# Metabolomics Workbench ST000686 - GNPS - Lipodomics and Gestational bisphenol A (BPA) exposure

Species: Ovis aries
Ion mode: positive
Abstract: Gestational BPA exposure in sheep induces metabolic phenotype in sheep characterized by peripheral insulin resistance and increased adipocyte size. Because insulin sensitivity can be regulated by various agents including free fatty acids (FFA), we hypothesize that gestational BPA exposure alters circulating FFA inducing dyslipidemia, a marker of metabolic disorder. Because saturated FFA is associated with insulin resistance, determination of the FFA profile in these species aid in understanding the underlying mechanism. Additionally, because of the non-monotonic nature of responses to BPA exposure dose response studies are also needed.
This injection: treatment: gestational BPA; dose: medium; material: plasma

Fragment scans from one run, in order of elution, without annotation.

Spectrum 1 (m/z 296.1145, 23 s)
96.921 = 20
98.920 = 17
104.106 = 3
112.896 = 13
114.893 = 100
116.890 = 89
136.939 = 14
138.937 = 16
140.941 = 6
149.022 = 9
156.876 = 3
184.019 = 4
213.973 = 4
214.047 = 3
214.832 = 3
218.130 = 3
236.883 = 4
236.992 = 7
238.879 = 19

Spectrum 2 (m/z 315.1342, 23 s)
98.920 = 3
112.895 = 7
114.893 = 23
116.890 = 7
135.002 = 4
150.976 = 100
151.949 = 3
232.973 = 5
233.054 = 18
274.930 = 22
315.133 = 17

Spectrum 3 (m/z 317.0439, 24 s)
136.940 = 100
218.943 = 36
234.917 = 18

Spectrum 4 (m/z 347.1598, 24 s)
112.894 = 5
114.892 = 10
136.939 = 14
151.949 = 3
166.950 = 100
167.951 = 3
218.941 = 5
248.951 = 8
249.029 = 6
264.927 = 6
265.024 = 5
265.062 = 5
270.826 = 4
272.825 = 6

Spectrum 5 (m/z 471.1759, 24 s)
136.939 = 100
150.980 = 4
218.942 = 75
234.916 = 5
290.904 = 51
291.034 = 4
291.073 = 9
306.912 = 4
307.068 = 4
373.025 = 6
373.050 = 5
388.876 = 5

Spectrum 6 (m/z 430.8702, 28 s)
136.940 = 86
234.917 = 100
251.032 = 3
332.893 = 74
430.869 = 7

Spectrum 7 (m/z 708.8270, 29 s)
136.940 = 31
176.874 = 16
218.941 = 12
234.916 = 49
235.059 = 9
251.031 = 10
316.922 = 49
332.893 = 64
333.129 = 14
346.927 = 6
349.080 = 6
356.858 = 6
364.841 = 6
414.898 = 40
415.031 = 10
425.132 = 13
431.019 = 7
437.197 = 7
453.166 = 71
512.791 = 11
512.872 = 71
528.850 = 20
610.763 = 14
610.849 = 100
610.981 = 30
649.007 = 8
678.780 = 8
708.827 = 49

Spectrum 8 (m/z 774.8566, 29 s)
136.939 = 23
160.899 = 16
176.874 = 10
218.941 = 38
234.915 = 19
300.942 = 21
316.920 = 96
324.907 = 20
332.897 = 39
398.919 = 10
414.894 = 40
415.029 = 19
439.163 = 14
480.923 = 32
496.815 = 15
496.897 = 84
512.879 = 18
578.907 = 75
594.767 = 19
594.880 = 98
595.101 = 13
610.852 = 20
616.768 = 11
676.791 = 23
676.880 = 100
677.017 = 23
692.854 = 17
774.858 = 81

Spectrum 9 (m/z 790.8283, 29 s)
136.939 = 13
176.874 = 18
218.942 = 21
234.917 = 32
316.922 = 58
332.896 = 47
340.878 = 16
398.919 = 18
414.816 = 21
414.895 = 48
430.773 = 12
496.820 = 25
496.896 = 28
512.787 = 15
512.873 = 61
535.076 = 14
594.792 = 18
594.875 = 69
610.760 = 22
610.849 = 47
692.788 = 35
692.849 = 27
692.978 = 35
693.111 = 20
693.274 = 27
730.739 = 12
730.827 = 24
790.829 = 100

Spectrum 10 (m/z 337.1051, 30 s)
94.929 = 6
96.926 = 11
112.895 = 10
135.114 = 2
136.939 = 7
136.974 = 3
138.939 = 15
140.936 = 8
172.907 = 9
176.874 = 3
178.872 = 8
217.127 = 3
236.914 = 14
238.910 = 5
238.939 = 2
250.858 = 2
254.912 = 5
255.097 = 8
276.892 = 6
277.187 = 5
277.215 = 2
279.041 = 2
291.228 = 2
295.230 = 4
301.213 = 2
319.193 = 2
319.233 = 2
337.105 = 100

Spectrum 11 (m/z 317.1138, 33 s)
136.939 = 63
196.950 = 4
218.943 = 21
234.917 = 9
235.051 = 3
274.977 = 3
317.115 = 100

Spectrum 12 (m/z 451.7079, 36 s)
239.150 = 11
437.191 = 100

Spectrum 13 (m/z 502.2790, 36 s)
70.067 = 1
88.077 = 37
88.113 = 23
119.086 = 20
135.080 = 4
281.137 = 3
415.209 = 28
502.282 = 100

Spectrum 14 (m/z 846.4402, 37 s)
119.085 = 9
281.137 = 5
415.210 = 100
432.236 = 59
846.438 = 29

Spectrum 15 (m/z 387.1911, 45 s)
175.015 = 47
227.045 = 3
231.077 = 7
275.067 = 13
314.123 = 4
331.130 = 100
370.185 = 5
387.193 = 77

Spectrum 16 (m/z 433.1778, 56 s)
119.084 = 70
120.088 = 26
133.064 = 7
134.068 = 4
135.079 = 19
136.083 = 11
281.137 = 10
282.139 = 14
416.214 = 100
433.176 = 28

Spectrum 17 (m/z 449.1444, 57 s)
163.013 = 4
260.991 = 5
337.022 = 45
393.085 = 100
449.147 = 64

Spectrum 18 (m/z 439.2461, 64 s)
88.111 = 3
89.116 = 4
111.044 = 2
119.085 = 70
133.066 = 12
239.148 = 5
240.147 = 3
261.110 = 25
305.170 = 5
337.205 = 2
379.186 = 6
379.224 = 5
395.225 = 3
403.318 = 3
407.271 = 7
421.250 = 8
422.349 = 10
439.252 = 100

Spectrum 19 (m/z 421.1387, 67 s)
57.073 = 2
146.981 = 11
180.974 = 10
198.955 = 6
203.042 = 4
221.052 = 13
253.139 = 2
256.948 = 7
256.960 = 17
256.997 = 17
262.977 = 15
274.972 = 2
287.142 = 3
298.007 = 8
301.175 = 8
321.141 = 38
326.033 = 3
338.970 = 30
339.216 = 8
356.968 = 11
389.235 = 12
403.342 = 9
421.137 = 100

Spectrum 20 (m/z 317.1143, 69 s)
81.072 = 1
82.072 = 1
97.098 = 1
98.973 = 1
109.103 = 1
123.080 = 1
149.023 = 2
159.075 = 1
196.954 = 1
196.964 = 1
213.243 = 3
246.230 = 3
254.258 = 2
256.261 = 2
256.963 = 15
264.239 = 2
274.274 = 2
274.972 = 11
281.259 = 6
282.250 = 19
300.222 = 3
300.258 = 7
317.113 = 100

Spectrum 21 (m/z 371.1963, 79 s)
57.070 = 1
57.085 = 1
59.061 = 1
83.051 = 1
95.050 = 1
101.058 = 1
111.045 = 1
129.054 = 2
141.009 = 2
147.063 = 3
147.118 = 2
159.020 = 19
165.032 = 1
183.041 = 1
204.147 = 1
211.053 = 2
215.082 = 11
229.096 = 1
233.095 = 1
241.175 = 1
311.257 = 1
315.171 = 1
354.219 = 1
355.067 = 1
371.197 = 100

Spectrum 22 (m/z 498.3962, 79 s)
88.115 = 1
89.060 = 6
100.113 = 1
133.085 = 12
177.111 = 6
184.072 = 2
221.144 = 1
239.147 = 4
265.162 = 1
283.171 = 3
327.201 = 41
372.968 = 2
372.989 = 4
390.983 = 5
442.223 = 2
457.131 = 6
479.823 = 2
481.320 = 2
481.375 = 32
496.831 = 1
498.399 = 100

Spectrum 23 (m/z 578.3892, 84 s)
184.072 = 15
395.102 = 5
451.162 = 13
479.196 = 4
502.327 = 6
518.317 = 3
520.337 = 100
561.267 = 7
578.382 = 18

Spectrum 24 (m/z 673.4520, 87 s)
104.106 = 11
133.081 = 2
319.184 = 1
347.192 = 4
349.229 = 3
370.184 = 4
511.210 = 2
600.244 = 1
655.300 = 11
655.351 = 2
656.336 = 4
673.451 = 100

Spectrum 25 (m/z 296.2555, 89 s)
95.089 = 4
123.114 = 5
149.023 = 100
166.008 = 3
166.172 = 4
205.085 = 25
222.125 = 4
240.086 = 13
279.157 = 6
279.180 = 7
279.230 = 9
296.257 = 48

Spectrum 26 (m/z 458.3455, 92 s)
71.087 = 2
88.076 = 3
88.113 = 2
89.062 = 6
121.064 = 9
133.084 = 4
149.097 = 2
165.090 = 8
209.113 = 7
227.125 = 2
247.203 = 2
291.231 = 12
315.178 = 30
315.202 = 2
335.254 = 7
377.270 = 2
391.316 = 2
423.314 = 2
441.221 = 2
441.318 = 66
458.347 = 100

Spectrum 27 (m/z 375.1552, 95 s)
115.052 = 10
129.092 = 27
130.093 = 4
142.078 = 84
149.138 = 10
157.100 = 100
173.056 = 51
173.077 = 5
216.950 = 9
225.088 = 84
256.959 = 21
274.168 = 6
293.176 = 20
294.217 = 13
311.185 = 26
315.004 = 10
315.170 = 10
317.175 = 3
358.300 = 7
375.158 = 38

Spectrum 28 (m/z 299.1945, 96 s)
57.075 = 1
59.070 = 1
69.069 = 1
95.090 = 3
96.953 = 3
98.985 = 1
109.099 = 2
111.118 = 1
125.093 = 1
130.937 = 15
133.086 = 1
153.014 = 5
180.976 = 2
186.998 = 18
221.225 = 1
239.205 = 1
243.062 = 6
263.236 = 1
283.169 = 1
299.195 = 100

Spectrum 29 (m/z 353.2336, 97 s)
293.178 = 100
311.188 = 33
335.291 = 4
353.232 = 11

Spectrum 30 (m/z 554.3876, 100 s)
104.107 = 4
184.072 = 14
478.326 = 6
496.339 = 100
554.392 = 10

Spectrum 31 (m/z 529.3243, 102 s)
59.060 = 1
59.075 = 3
104.108 = 6
105.110 = 1
131.009 = 2
161.020 = 2
181.025 = 2
184.073 = 7
203.022 = 2
260.928 = 1
313.277 = 1
321.195 = 3
330.204 = 1
339.293 = 4
340.291 = 9
340.312 = 1
346.297 = 2
365.187 = 2
431.180 = 1
469.290 = 5
470.290 = 28
473.123 = 15
478.334 = 1
479.334 = 1
499.295 = 3
499.783 = 2
512.318 = 2
529.323 = 100

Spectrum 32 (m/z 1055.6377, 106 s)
475.219 = 2
501.236 = 2
522.357 = 1
534.293 = 15
545.342 = 1
560.307 = 17
1055.639 = 100

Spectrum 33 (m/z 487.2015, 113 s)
219.054 = 11
353.126 = 10
427.275 = 1
428.275 = 1
487.199 = 100

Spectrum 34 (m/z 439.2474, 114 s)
319.193 = 100
337.203 = 23
379.214 = 11
439.245 = 16

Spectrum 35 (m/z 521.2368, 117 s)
104.106 = 4
184.072 = 17
195.041 = 9
213.051 = 22
259.014 = 35
401.197 = 62
409.176 = 5
448.188 = 4
461.206 = 6
465.179 = 100
477.217 = 3
479.216 = 5
503.324 = 7
504.258 = 10
521.242 = 20

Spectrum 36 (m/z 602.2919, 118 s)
104.107 = 5
485.264 = 53
499.212 = 4
544.337 = 100
575.417 = 23
602.295 = 94

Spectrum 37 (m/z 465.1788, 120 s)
83.050 = 2
113.000 = 6
117.010 = 5
147.020 = 6
165.030 = 4
195.041 = 12
213.051 = 37
229.002 = 2
259.012 = 55
283.174 = 4
405.179 = 2
409.115 = 7
447.167 = 3
465.178 = 100

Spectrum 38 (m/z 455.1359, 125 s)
89.061 = 1
133.088 = 3
177.110 = 2
243.145 = 1
335.189 = 3
340.207 = 9
348.721 = 6
405.331 = 1
414.258 = 8
455.134 = 100

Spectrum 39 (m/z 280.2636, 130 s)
121.028 = 6
122.031 = 4
149.022 = 100
150.026 = 91
205.085 = 6
206.088 = 16
245.225 = 6
263.236 = 11
280.263 = 26

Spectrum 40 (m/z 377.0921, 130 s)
57.071 = 3
89.060 = 14
133.084 = 22
147.019 = 11
159.080 = 3
175.013 = 4
177.110 = 7
195.121 = 96
215.142 = 6
241.062 = 4
244.995 = 6
256.961 = 36
274.975 = 3
279.116 = 9
295.192 = 100
313.205 = 39
317.188 = 4
321.027 = 24
336.220 = 9
377.092 = 79

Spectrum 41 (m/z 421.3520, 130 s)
89.057 = 4
133.085 = 24
151.097 = 3
177.108 = 6
195.117 = 5
239.148 = 100
279.213 = 5
326.038 = 13
361.221 = 41
361.272 = 7
379.233 = 25
403.310 = 6
421.350 = 52

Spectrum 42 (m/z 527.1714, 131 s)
86.093 = 1
89.062 = 2
124.998 = 2
133.084 = 4
134.088 = 2
177.112 = 1
184.072 = 11
185.075 = 3
186.076 = 4
187.080 = 1
221.139 = 1
223.052 = 2
280.118 = 1
283.181 = 1
327.202 = 9
328.202 = 9
398.068 = 7
453.110 = 3
454.125 = 7
457.147 = 6
471.108 = 30
509.405 = 2
510.187 = 19
510.405 = 11
527.169 = 100

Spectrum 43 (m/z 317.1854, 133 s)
123.119 = 4
171.135 = 1
196.975 = 2
225.219 = 5
255.231 = 5
256.963 = 10
257.247 = 13
267.160 = 2
268.233 = 4
276.222 = 7
286.243 = 2
299.185 = 11
300.258 = 3
317.183 = 100

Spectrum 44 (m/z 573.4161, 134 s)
261.045 = 1
453.183 = 34
471.192 = 13
513.237 = 2
532.162 = 4
573.415 = 100

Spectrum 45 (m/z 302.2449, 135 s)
95.086 = 1
105.053 = 1
123.083 = 1
125.000 = 2
184.076 = 3
225.219 = 5
240.096 = 5
253.216 = 4
267.194 = 1
285.239 = 1
285.280 = 2
302.245 = 100

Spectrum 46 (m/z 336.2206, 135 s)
295.194 = 100
313.204 = 32
331.216 = 9
336.222 = 6

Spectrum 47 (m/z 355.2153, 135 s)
295.194 = 100
313.204 = 35
331.214 = 3
355.214 = 6

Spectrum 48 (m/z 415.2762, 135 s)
119.085 = 4
295.194 = 100
313.204 = 35
331.213 = 4
355.215 = 7
355.251 = 6
415.280 = 18

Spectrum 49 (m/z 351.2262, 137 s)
89.060 = 25
90.063 = 7
121.104 = 3
133.085 = 9
134.089 = 4
151.096 = 100
152.100 = 37
291.161 = 4
310.179 = 11
319.267 = 3
333.176 = 4
333.274 = 5
334.303 = 37
351.226 = 96

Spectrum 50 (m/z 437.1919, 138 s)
295.193 = 24
313.205 = 9
377.127 = 5
377.196 = 100
377.233 = 3
395.209 = 18
437.192 = 82

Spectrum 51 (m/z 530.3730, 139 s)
104.107 = 1
119.085 = 1
184.072 = 7
341.304 = 13
347.312 = 4
471.292 = 36
530.375 = 100
